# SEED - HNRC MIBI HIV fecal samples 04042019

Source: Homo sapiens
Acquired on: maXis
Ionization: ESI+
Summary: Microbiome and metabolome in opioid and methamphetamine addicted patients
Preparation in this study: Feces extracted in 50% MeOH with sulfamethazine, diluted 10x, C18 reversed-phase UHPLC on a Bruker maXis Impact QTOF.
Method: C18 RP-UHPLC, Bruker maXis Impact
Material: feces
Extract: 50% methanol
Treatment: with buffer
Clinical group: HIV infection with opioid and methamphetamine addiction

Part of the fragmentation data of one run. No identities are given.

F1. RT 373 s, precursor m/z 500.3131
89.0620: 61
133.0889: 90
144.0816: 42
147.0855: 26
166.0952: 24
177.1181: 40
261.1373: 23
305.1655: 27
349.1956: 53
393.2209: 49
437.2510: 74
451.2417: 30
465.2583: 19
481.2761: 75
482.2806: 19
495.2733: 31
497.8009: 21
500.3109: 999

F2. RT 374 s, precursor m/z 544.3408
89.0622: 28
90.0574: 768
91.0594: 27
95.0886: 29
109.1042: 39
133.0904: 36
183.1801: 118
272.2304: 999
273.2341: 183
481.2789: 28
525.3061: 25
544.3388: 437

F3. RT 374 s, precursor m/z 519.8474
89.0626: 695
102.0704: 147
124.0853: 132
133.0893: 999
147.0851: 261
177.1175: 550
191.1133: 162
259.2137: 139
277.1020: 135
305.1655: 195
349.1936: 238
393.2203: 481
437.2502: 420
438.2462: 162
481.2780: 395
482.2770: 159
495.2761: 212
517.3243: 212

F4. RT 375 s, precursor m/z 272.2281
67.0558: 34
71.0870: 56
81.0709: 90
83.0870: 23
85.1029: 62
90.0565: 999
91.0593: 28
95.0873: 222
109.1034: 110
123.1192: 27
183.1772: 28

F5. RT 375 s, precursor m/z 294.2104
112.0394: 146
141.0713: 26
224.1443: 34
241.1573: 27
242.1562: 38
243.1677: 27
265.1718: 24
266.1830: 88
267.1906: 80
268.1898: 28
270.1753: 42
284.1966: 150
285.1990: 40
294.2095: 999

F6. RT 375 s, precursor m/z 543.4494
90.0566: 936
91.0596: 35
95.0872: 35
109.1030: 36
183.1781: 140
254.2170: 22
272.2279: 999
273.2314: 182

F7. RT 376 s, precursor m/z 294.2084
81.9966: 79
97.9939: 39
112.0380: 415
223.1434: 68
241.1502: 98
242.1568: 37
266.1832: 191
267.1863: 120
268.1824: 38
270.1765: 47
284.1953: 122
285.1973: 87
288.1872: 41
294.2070: 999

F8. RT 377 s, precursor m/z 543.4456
85.1025: 22
90.0560: 999
91.0591: 37
95.0867: 38
109.1022: 39
183.1767: 138
272.2263: 935
273.2296: 165

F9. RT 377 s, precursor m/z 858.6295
316.1908: 999
317.1943: 163
758.4871: 53

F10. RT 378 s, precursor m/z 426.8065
90.0563: 357
136.9210: 145
223.1377: 170
225.1531: 83
241.1494: 261
259.1607: 147
266.1804: 999
267.1821: 141
272.2226: 85
284.1928: 981
285.1942: 198
302.2017: 400
310.1711: 983
311.1711: 218
328.1815: 881
329.1837: 137
350.3083: 79
399.2178: 103

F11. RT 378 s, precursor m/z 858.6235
316.1885: 999
317.1919: 158
587.4064: 22
757.4752: 43
758.4824: 119
759.4802: 38

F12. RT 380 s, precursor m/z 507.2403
316.1881: 79
456.2696: 999
456.7726: 592
457.2721: 115
457.7687: 47
504.2296: 84
504.3863: 31
504.7310: 30
507.2409: 273

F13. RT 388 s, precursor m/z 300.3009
97.1027: 30
111.1147: 26
226.2534: 999
227.2569: 117
240.2684: 41
268.2750: 118

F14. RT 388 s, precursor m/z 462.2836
169.0684: 38
199.0863: 50
462.2824: 999

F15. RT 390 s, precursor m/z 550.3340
128.9531: 50
165.0921: 30
212.0909: 30
500.2920: 31
536.3261: 43
547.3433: 46
550.3354: 999

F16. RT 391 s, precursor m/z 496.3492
86.0982: 69
104.1079: 202
125.0014: 91
133.0890: 77
165.0953: 48
166.0684: 41
184.0765: 999
233.1930: 51
277.2210: 64
313.2827: 67
478.3382: 51
493.3258: 243
494.3272: 129
496.3514: 105

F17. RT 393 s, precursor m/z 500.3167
89.0629: 40
102.0710: 14
121.0692: 65
133.0907: 62
144.0826: 22
147.0859: 27
165.0991: 19
177.1187: 34
233.1995: 60
277.2266: 32
363.1924: 23
407.2198: 42
451.2486: 39
495.2769: 16
497.3072: 64
497.8083: 54
498.3076: 21
500.3159: 999

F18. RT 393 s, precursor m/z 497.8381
89.0632: 599
102.0715: 171
121.0691: 999
133.0907: 806
144.0826: 222
147.0864: 311
149.1010: 157
165.0970: 336
166.0968: 128
177.1192: 479
233.1998: 786
234.2008: 135
277.2265: 492
363.1931: 191
407.2211: 397
451.2487: 430
452.2505: 123
495.2774: 298

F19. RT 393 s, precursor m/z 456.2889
89.0628: 118
93.0728: 29
102.0715: 29
121.0694: 235
133.0905: 125
147.0858: 49
165.0970: 65
177.1183: 48
233.1989: 106
243.1295: 27
277.2275: 50
375.2144: 27
407.2216: 51
451.2505: 40
453.2794: 216
453.7810: 186
454.2816: 61
456.2880: 999

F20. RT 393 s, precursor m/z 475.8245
89.0627: 480
93.0736: 104
102.0713: 150
119.0891: 72
121.0692: 999
124.0855: 86
133.0909: 539
135.0865: 67
147.0861: 209
149.1013: 87
165.0975: 230
177.1198: 178
233.1993: 469
234.2034: 69
277.2277: 191
363.1933: 102
407.2205: 190
451.2490: 174

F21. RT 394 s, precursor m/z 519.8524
73.0311: 93
80.0579: 94
87.0472: 110
89.0629: 650
93.0733: 129
102.0713: 213
121.0692: 999
124.0851: 163
133.0909: 798
147.0863: 274
165.0974: 319
177.1191: 302
233.1995: 653
234.2021: 91
277.2278: 251
407.2202: 108
451.2478: 145
495.2757: 90

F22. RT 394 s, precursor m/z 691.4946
87.0479: 76
89.0635: 429
121.0698: 242
131.0758: 73
133.0916: 824
147.0867: 229
149.1024: 112
165.0982: 274
175.1045: 69
177.1202: 335
191.1152: 72
209.1264: 91
233.2006: 843
234.2041: 161
259.2176: 99
277.2289: 999
278.2326: 209
321.2570: 101

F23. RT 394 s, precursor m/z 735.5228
87.0479: 90
89.0635: 428
121.0699: 205
131.0759: 100
133.0916: 894
147.0868: 205
149.1024: 102
165.0983: 255
175.1045: 97
177.1201: 372
191.1150: 77
209.1265: 93
233.2006: 787
234.2039: 140
259.2175: 116
277.2289: 999
278.2325: 207
321.2571: 115

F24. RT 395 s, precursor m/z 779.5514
87.0478: 107
89.0635: 438
121.0699: 177
131.0758: 119
133.0916: 963
147.0868: 191
149.1025: 102
165.0983: 229
175.1044: 120
177.1200: 431
209.1264: 84
221.1482: 91
233.2006: 748
234.2041: 133
259.2174: 128
277.2289: 999
278.2325: 205
321.2571: 133

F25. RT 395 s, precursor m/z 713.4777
133.0916: 5
713.4780: 999

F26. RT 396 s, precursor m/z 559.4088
89.0633: 414
121.0697: 475
133.0913: 569
134.0948: 47
135.0863: 49
147.0865: 290
149.1021: 109
163.1184: 58
165.0979: 404
177.1205: 178
209.1260: 108
233.2002: 999
234.2036: 190
259.2167: 50
277.2282: 813
278.2319: 170
321.2563: 45
447.2783: 48

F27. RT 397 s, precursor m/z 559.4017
89.0622: 412
121.0681: 466
122.0715: 47
133.0896: 580
134.0934: 46
135.0848: 48
147.0846: 294
149.1003: 109
163.1165: 62
165.0958: 391
177.1183: 188
209.1234: 109
233.1972: 999
234.2008: 195
259.2135: 49
277.2249: 787
278.2284: 177
447.2729: 47

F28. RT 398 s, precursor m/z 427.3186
89.0622: 259
93.0723: 87
121.0682: 999
122.0718: 67
133.0897: 230
135.0846: 46
147.0847: 234
149.1000: 72
150.0713: 47
165.0959: 477
166.0991: 61
177.1280: 53
209.1230: 108
233.1971: 599
234.2008: 115
277.2247: 241
278.2292: 46
315.1898: 120

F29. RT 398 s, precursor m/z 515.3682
89.0611: 425
93.0715: 43
121.0667: 655
122.0700: 68
133.0881: 462
135.0828: 66
147.0830: 319
149.0988: 110
163.1148: 61
165.0939: 411
166.0971: 50
177.1177: 114
209.1209: 113
233.1944: 999
234.1979: 193
277.2215: 630
278.2251: 128
403.2404: 61

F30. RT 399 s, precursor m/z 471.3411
89.0613: 431
93.0711: 83
121.0667: 952
122.0698: 88
133.0880: 398
135.0825: 70
147.0830: 355
149.0986: 113
163.1145: 67
165.0938: 556
166.0975: 72
177.1167: 104
209.1209: 150
233.1943: 999
234.1980: 183
277.2215: 512
278.2245: 110
359.2136: 101

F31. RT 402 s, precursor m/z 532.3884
89.0601: 479
121.0651: 578
133.0863: 815
147.0807: 278
149.0964: 90
165.0918: 606
166.0945: 74
177.1131: 331
209.1181: 241
233.1915: 968
234.1947: 189
277.2179: 999
278.2212: 226
321.2443: 120
403.2351: 401
404.2387: 91
515.3611: 285
516.3639: 112

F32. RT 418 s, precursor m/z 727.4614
727.4605: 999

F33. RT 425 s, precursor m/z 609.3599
128.9534: 22
271.1497: 20
601.3234: 15
606.4320: 20
607.3810: 26
609.3615: 999

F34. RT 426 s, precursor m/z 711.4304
708.4844: 10
711.4301: 999

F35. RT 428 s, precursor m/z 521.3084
128.9517: 49
521.3088: 999

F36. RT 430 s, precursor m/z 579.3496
241.1056: 6
579.3505: 999

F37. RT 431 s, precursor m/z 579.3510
579.3502: 999

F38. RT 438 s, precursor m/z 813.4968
101.0590: 17
278.2173: 11
809.5557: 14
813.4979: 999

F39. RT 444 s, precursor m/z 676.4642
101.0602: 999
102.0634: 108
121.0631: 194
133.0866: 106
165.0915: 156
177.1123: 105
233.1893: 169
277.2152: 432
676.4565: 467

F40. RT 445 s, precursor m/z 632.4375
101.0592: 999
102.0592: 33
121.0620: 48
128.9514: 36
147.0752: 35
165.0923: 136
233.1371: 70
233.1885: 220
234.1944: 77
277.2171: 296
278.2184: 82
632.4338: 204

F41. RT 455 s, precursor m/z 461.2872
128.9541: 34
207.0311: 102
208.0361: 53
223.0607: 55
225.0455: 110
266.9969: 27
281.0503: 144
282.0531: 30
299.0620: 147
310.3229: 47
349.1615: 64
350.1622: 22
461.2886: 999

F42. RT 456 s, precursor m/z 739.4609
115.0732: 23
128.9572: 20
739.4634: 999

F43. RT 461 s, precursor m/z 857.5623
854.5844: 57
857.5597: 999

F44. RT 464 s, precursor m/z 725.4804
722.5077: 13
725.4809: 999

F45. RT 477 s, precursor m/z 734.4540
177.0943: 34
184.0735: 50
554.3380: 49
734.4500: 999

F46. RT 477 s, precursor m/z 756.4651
128.9532: 224
133.0853: 111
184.0739: 514
712.4352: 132
713.4334: 129
756.4630: 999

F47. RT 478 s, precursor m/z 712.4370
89.0603: 47
130.0866: 49
133.0853: 46
492.4748: 35
695.6103: 46
709.4520: 36
712.4390: 999

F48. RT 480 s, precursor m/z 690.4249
89.0587: 36
326.3182: 22
550.5411: 30
552.5335: 24
554.3289: 33
690.4211: 999

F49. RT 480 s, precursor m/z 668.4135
89.0599: 49
133.0854: 80
185.9888: 30
554.3392: 36
555.3410: 26
665.4196: 28
668.4109: 999

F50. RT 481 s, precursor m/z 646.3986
239.1046: 21
646.3967: 999

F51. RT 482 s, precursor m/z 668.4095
554.3250: 88
635.4241: 45
668.4096: 999

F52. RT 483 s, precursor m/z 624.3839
393.9696: 25
455.9880: 21
475.9937: 23
477.9905: 45
540.0063: 114
558.0197: 35
622.0287: 999
624.3845: 42

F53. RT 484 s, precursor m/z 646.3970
233.1900: 55
643.3762: 64
644.0015: 82
646.3986: 999

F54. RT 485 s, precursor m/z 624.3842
393.9714: 27
455.9887: 23
475.9943: 24
477.9897: 47
540.0070: 111
558.0165: 36
622.0292: 999

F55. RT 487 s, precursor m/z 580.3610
580.3598: 999
580.8582: 998

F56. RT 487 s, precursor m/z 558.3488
120.9665: 52
124.9370: 117
128.9526: 45
167.9772: 82
185.9882: 224
555.3344: 64
556.3481: 210
558.3451: 999

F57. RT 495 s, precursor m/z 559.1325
124.9375: 48
185.9896: 79
207.0314: 46
223.0618: 62
224.0660: 78
225.0612: 43
267.0027: 55
268.9982: 54
281.0526: 51
283.0511: 51
287.0073: 40
301.0564: 62
301.2115: 277
356.0698: 57
357.0656: 202
358.0692: 43
373.1011: 49
559.1304: 999

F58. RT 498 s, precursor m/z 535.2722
120.9653: 70
151.0749: 15
164.0087: 47
191.1057: 14
281.0490: 21
355.0626: 25
433.2272: 17
434.2623: 16
435.2579: 43
437.2686: 18
447.2185: 54
463.2860: 19
497.2845: 13
506.2277: 18
507.2798: 106
508.2754: 30
509.2924: 19
535.2693: 999

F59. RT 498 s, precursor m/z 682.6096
309.2802: 39
382.3438: 63
680.6199: 68
682.6155: 999

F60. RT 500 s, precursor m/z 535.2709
120.9664: 29
142.0259: 31
151.0744: 23
164.0095: 73
223.0630: 26
225.0415: 22
257.2435: 21
285.0114: 23
355.0719: 32
433.1999: 24
435.2501: 54
447.2176: 43
449.2338: 30
506.2311: 28
507.2756: 99
508.2828: 76
509.2919: 37
535.2701: 999
